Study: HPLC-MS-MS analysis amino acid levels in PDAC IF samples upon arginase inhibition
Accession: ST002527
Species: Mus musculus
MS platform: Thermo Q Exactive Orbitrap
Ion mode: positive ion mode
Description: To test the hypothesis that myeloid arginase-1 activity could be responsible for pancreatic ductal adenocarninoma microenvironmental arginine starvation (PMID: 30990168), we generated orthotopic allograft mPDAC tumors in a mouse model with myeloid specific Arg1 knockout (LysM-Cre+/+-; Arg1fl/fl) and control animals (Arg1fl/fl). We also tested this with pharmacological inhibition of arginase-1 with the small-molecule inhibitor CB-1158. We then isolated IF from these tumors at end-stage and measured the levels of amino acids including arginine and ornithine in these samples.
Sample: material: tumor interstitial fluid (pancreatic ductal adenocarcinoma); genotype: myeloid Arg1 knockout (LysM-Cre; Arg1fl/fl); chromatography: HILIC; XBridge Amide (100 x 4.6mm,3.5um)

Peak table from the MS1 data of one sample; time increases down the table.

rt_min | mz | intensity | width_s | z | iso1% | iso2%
8.55 | 416.197 | 1.1e5 | 6 | - | - | -
8.55 | 155.055 | 1.1e5 | 9 | - | - | -
8.55 | 230.078 | 8.7e4 | 10 | - | - | -
8.55 | 185.091 | 8.1e4 | 9 | - | - | -
8.55 | 160.133 | 6.9e4 | 9 | - | - | -
8.57 | 293.182 | 5.4e5 | 10 | - | - | -
8.57 | 285.127 | 5.1e5 | 7 | - | - | -
8.57 | 255.064 | 2.6e5 | 9 | - | - | -
8.57 | 72.055 | 1.4e5 | 8 | - | - | -
8.57 | 60.080 | 1.1e5 | 19 | - | - | -
8.57 | 93.059 | 1.0e5 | 13 | - | - | -
8.60 | 290.134 | 1.5e5 | 6 | - | - | -
8.60 | 87.079 | 1.4e5 | 17 | - | - | -
8.60 | 114.091 | 1.4e5 | 88 | - | - | -
8.60 | 131.373 | 1.4e5 | 11 | - | - | -
8.62 | 411.161 | 6.4e5 | 8 | - | - | -
8.62 | 132.059 | 4.2e5 | 8 | - | - | -
8.62 | 132.095 | 2.9e5 | 11 | - | - | -
8.62 | 264.143 | 2.8e5 | 8 | - | - | -
8.62 | 427.134 | 2.6e5 | 8 | - | - | -
8.62 | 356.077 | 2.1e5 | 13 | - | - | -
8.62 | 221.018 | 1.8e5 | 11 | - | - | -
8.62 | 217.129 | 8.7e4 | 7 | - | - | -
8.64 | 107.065 | 3.9e5 | 14 | - | - | -
8.64 | 70.065 | 3.5e5 | 13 | - | - | -
8.64 | 132.091 | 2.8e5 | 8 | - | - | -
8.64 | 132.062 | 2.6e5 | 6 | - | - | -
8.64 | 257.995 | 2.1e5 | 10 | - | - | -
8.64 | 262.128 | 1.9e5 | 10 | - | - | -
8.64 | 330.073 | 1.8e5 | 11 | - | - | -
8.64 | 364.064 | 1.6e5 | 14 | - | - | -
8.64 | 92.059 | 1.6e5 | 13 | - | - | -
8.64 | 346.046 | 1.5e5 | 8 | - | - | -
8.64 | 290.086 | 1.4e5 | 8 | - | - | -
8.64 | 135.088 | 1.3e5 | 10 | - | - | -
8.64 | 75.057 | 1.3e5 | 40 | - | - | -
8.64 | 94.052 | 9.3e4 | 18 | - | - | -
8.64 | 69.045 | 8.8e4 | 54 | - | - | -
8.64 | 67.042 | 8.4e4 | 68 | - | - | -
8.67 | 258.087 | 5.6e5 | 11 | - | - | -
8.67 | 277.083 | 2.8e5 | 10 | - | - | -
8.67 | 78.067 | 2.8e5 | 13 | - | - | -
8.67 | 124.072 | 2.5e5 | 10 | - | - | -
8.67 | 260.056 | 2.4e5 | 7 | - | - | -
8.67 | 256.185 | 2.4e5 | 9 | - | - | -
8.67 | 144.102 | 2.2e5 | 13 | - | - | -
8.67 | 405.634 | 1.7e5 | 6 | - | - | -
8.67 | 71.072 | 1.1e5 | 13 | - | - | -
8.67 | 329.193 | 8.2e4 | 6 | - | - | -
8.69 | 98.983 | 2.0e5 | 9 | - | - | -
8.69 | 361.209 | 1.7e5 | 13 | - | - | -
8.69 | 190.143 | 1.7e5 | 16 | - | - | -
8.69 | 158.154 | 1.3e5 | 43 | - | - | -
8.69 | 465.100 | 1.0e5 | 10 | - | - | -
8.69 | 449.127 | 9.0e4 | 7 | - | - | -
8.69 | 249.131 | 8.9e4 | 9 | - | - | -
8.69 | 121.081 | 8.4e4 | 14 | - | - | -
8.71 | 166.053 | 6.1e5 | 11 | - | - | -
8.71 | 153.071 | 4.2e5 | 9 | - | - | -
8.71 | 146.092 | 3.5e5 | 14 | - | - | -
8.71 | 192.024 | 2.9e5 | 13 | - | - | -
8.71 | 131.034 | 2.7e5 | 10 | - | - | -
8.71 | 284.106 | 2.6e5 | 10 | - | - | -
8.71 | 222.059 | 2.3e5 | 9 | - | - | -
8.71 | 256.190 | 2.3e5 | 13 | - | - | -
8.71 | 115.069 | 2.0e5 | 21 | - | - | -
8.71 | 227.033 | 1.5e5 | 11 | - | - | -
8.71 | 80.049 | 1.4e5 | 33 | - | - | -
8.71 | 191.102 | 1.4e5 | 11 | - | - | -
8.71 | 195.122 | 1.3e5 | 24 | - | - | -
8.71 | 217.154 | 1.3e5 | 7 | - | - | -
8.71 | 223.972 | 1.2e5 | 11 | - | - | -
8.71 | 114.055 | 8.5e4 | 29 | - | - | -
8.71 | 64.777 | 7.6e4 | 10 | - | - | -
8.74 | 198.123 | 5.3e5 | 13 | - | - | -
8.74 | 130.044 | 2.9e5 | 19 | - | - | -
8.74 | 362.083 | 1.7e5 | 16 | - | - | -
8.74 | 403.195 | 1.4e5 | 7 | - | - | -
8.74 | 470.225 | 9.2e4 | 10 | - | - | -
8.74 | 60.079 | 7.2e4 | 19 | - | - | -
8.76 | 258.136 | 3.3e5 | 10 | - | - | -
8.76 | 258.079 | 2.3e5 | 10 | - | - | -
8.76 | 148.050 | 2.3e5 | 11 | - | - | -
8.76 | 148.040 | 2.2e5 | 10 | - | - | -
8.76 | 207.998 | 2.1e5 | 14 | - | - | -
8.76 | 148.046 | 1.6e5 | 9 | - | - | -
8.76 | 101.034 | 1.1e5 | 13 | - | - | -
8.79 | 261.144 | 5.1e5 | 10 | - | - | -
8.79 | 336.087 | 5.0e5 | 10 | - | - | -
8.79 | 357.212 | 2.2e5 | 10 | - | - | -
8.79 | 60.081 | 1.8e5 | 13 | - | - | -
8.79 | 486.219 | 1.7e5 | 9 | - | - | -
8.79 | 119.058 | 1.5e5 | 7 | - | - | -
8.79 | 173.092 | 1.4e5 | 18 | - | - | -
8.79 | 369.212 | 1.2e5 | 10 | - | - | -
8.79 | 124.059 | 9.9e4 | 25 | - | - | -
8.79 | 140.043 | 9.6e4 | 10 | - | - | -
8.79 | 82.048 | 8.1e4 | 49 | - | - | -
8.81 | 129.066 | 5.5e5 | 14 | - | - | -
8.81 | 144.066 | 5.1e5 | 13 | - | - | -
8.81 | 87.044 | 4.5e5 | 13 | - | - | -
8.81 | 86.060 | 3.9e5 | 13 | - | - | -
8.81 | 176.128 | 3.3e5 | 9 | - | - | -
8.81 | 189.123 | 2.9e5 | 13 | - | - | -
8.81 | 213.123 | 2.8e5 | 25 | - | - | -
8.81 | 117.066 | 2.7e5 | 14 | - | - | -
8.81 | 147.055 | 2.1e5 | 10 | - | - | -
8.81 | 495.147 | 2.1e5 | 9 | - | - | -
8.81 | 193.154 | 1.5e5 | 20 | - | - | -
8.81 | 252.143 | 1.3e5 | 14 | - | - | -
8.81 | 145.097 | 1.1e5 | 26 | - | - | -
8.81 | 138.049 | 1.1e5 | 32 | - | - | -
8.81 | 130.032 | 1.1e5 | 12 | - | - | -
8.81 | 192.108 | 9.2e4 | 6 | - | - | -
8.81 | 77.071 | 4.7e4 | 12 | - | - | -
8.83 | 260.052 | 5.1e5 | 12 | - | - | -
8.83 | 151.137 | 4.7e5 | 12 | - | - | -
8.83 | 79.043 | 4.6e5 | 14 | - | - | -
8.83 | 207.014 | 2.6e5 | 14 | - | - | -
8.83 | 385.128 | 2.6e5 | 12 | - | - | -
8.83 | 245.044 | 1.2e5 | 13 | - | - | -
8.83 | 151.121 | 8.0e4 | 9 | - | - | -
8.86 | 222.144 | 3.9e5 | 10 | - | - | -
8.86 | 293.145 | 2.6e5 | 10 | - | - | -
8.86 | 131.047 | 2.0e5 | 19 | - | - | -
8.86 | 453.100 | 2.0e5 | 12 | - | - | -
8.86 | 74.024 | 1.8e5 | 16 | - | - | -
8.86 | 129.104 | 1.5e5 | 20 | - | - | -
8.86 | 77.073 | 1.4e5 | 10 | - | - | -
8.86 | 190.118 | 1.3e5 | 12 | - | - | -
8.86 | 276.000 | 1.3e5 | 13 | - | - | -
8.86 | 193.982 | 1.1e5 | 14 | - | - | -
8.86 | 315.127 | 9.2e4 | 6 | - | - | -
8.86 | 224.125 | 8.2e4 | 12 | - | - | -
8.86 | 209.956 | 6.2e4 | 9 | - | - | -
8.86 | 206.118 | 4.3e4 | 6 | - | - | -
8.88 | 88.039 | 5.4e5 | 16 | - | - | -
8.88 | 152.141 | 4.8e5 | 13 | - | - | -
8.88 | 191.040 | 2.1e5 | 16 | - | - | -
8.88 | 370.051 | 1.7e5 | 17 | - | - | -
8.88 | 117.102 | 1.0e5 | 9 | - | - | -
8.88 | 226.050 | 8.8e4 | 14 | - | - | -
8.88 | 92.046 | 8.1e4 | 19 | - | - | -
8.91 | 386.025 | 1.6e5 | 13 | - | - | -
8.91 | 245.113 | 1.4e5 | 13 | - | - | -
8.91 | 217.060 | 9.6e4 | 17 | - | - | -
8.91 | 306.058 | 7.9e4 | 11 | - | - | -
8.91 | 371.112 | 7.2e4 | 7 | - | - | -
8.93 | 114.031 | 5.5e5 | 14 | - | - | -
8.93 | 151.149 | 4.3e5 | 14 | - | - | -
8.93 | 98.058 | 4.0e5 | 14 | - | - | -
8.93 | 146.123 | 2.7e5 | 14 | - | - | -
8.93 | 146.122 | 2.6e5 | 16 | - | - | -
8.93 | 276.191 | 2.6e5 | 14 | - | - | -
8.93 | 216.072 | 2.5e5 | 12 | - | - | -
8.93 | 151.135 | 1.8e5 | 14 | - | - | -
8.93 | 469.074 | 1.6e5 | 9 | - | - | -
8.93 | 388.076 | 1.5e5 | 11 | - | - | -
8.93 | 74.078 | 1.1e5 | 6 | - | - | -
8.93 | 151.154 | 1.1e5 | 12 | - | - | -
8.93 | 426.031 | 8.5e4 | 10 | - | - | -
8.93 | 345.105 | 7.8e4 | 6 | - | - | -
8.93 | 139.085 | 6.6e4 | 16 | - | - | -
8.93 | 139.123 | 4.6e4 | 17 | - | - | -
8.96 | 121.087 | 2.7e5 | 6 | - | - | -
8.96 | 327.188 | 2.1e5 | 9 | - | - | -
8.96 | 410.057 | 1.7e5 | 9 | - | - | -
8.96 | 165.095 | 1.4e5 | 10 | - | - | -
8.96 | 99.055 | 1.3e5 | 13 | - | - | -
8.96 | 157.097 | 1.3e5 | 35 | - | - | -
8.96 | 274.959 | 1.2e5 | 13 | - | - | -
8.96 | 272.017 | 1.0e5 | 22 | - | - | -
8.96 | 139.086 | 8.2e4 | 36 | - | - | -
8.96 | 171.113 | 6.9e4 | 10 | - | - | -
8.96 | 116.030 | 4.7e4 | 9 | - | - | -
8.98 | 136.062 | 3.9e5 | 23 | - | - | -
8.98 | 116.034 | 2.9e5 | 19 | - | - | -
8.98 | 418.157 | 1.9e5 | 10 | - | - | -
8.98 | 174.149 | 1.7e5 | 17 | - | - | -
8.98 | 160.061 | 1.3e5 | 12 | - | - | -
8.98 | 160.097 | 1.0e5 | 12 | - | - | -
8.98 | 391.158 | 1.0e5 | 10 | - | - | -
8.98 | 172.096 | 9.4e4 | 25 | - | - | -
8.98 | 157.061 | 8.9e4 | 20 | - | - | -
8.98 | 158.118 | 8.6e4 | 10 | - | - | -
8.98 | 182.081 | 6.8e4 | 39 | - | - | -
8.98 | 168.076 | 6.3e4 | 14 | - | - | -
8.98 | 208.162 | 5.9e4 | 31 | - | - | -
8.98 | 378.196 | 5.6e4 | 9 | - | - | -
9.00 | 98.984 | 3.8e5 | 15 | - | - | -
9.00 | 160.157 | 3.0e5 | 12 | - | - | -
9.00 | 160.110 | 2.9e5 | 9 | - | - | -
9.00 | 140.011 | 2.3e5 | 17 | - | - | -
9.00 | 178.058 | 2.2e5 | 14 | - | - | -
9.00 | 160.153 | 2.0e5 | 12 | - | - | -
9.00 | 106.086 | 1.9e5 | 23 | - | - | -
9.00 | 60.081 | 1.5e5 | 12 | - | - | -
9.00 | 113.071 | 1.4e5 | 14 | - | - | -
9.00 | 134.058 | 1.4e5 | 9 | - | - | -
9.00 | 163.109 | 1.4e5 | 14 | - | - | -
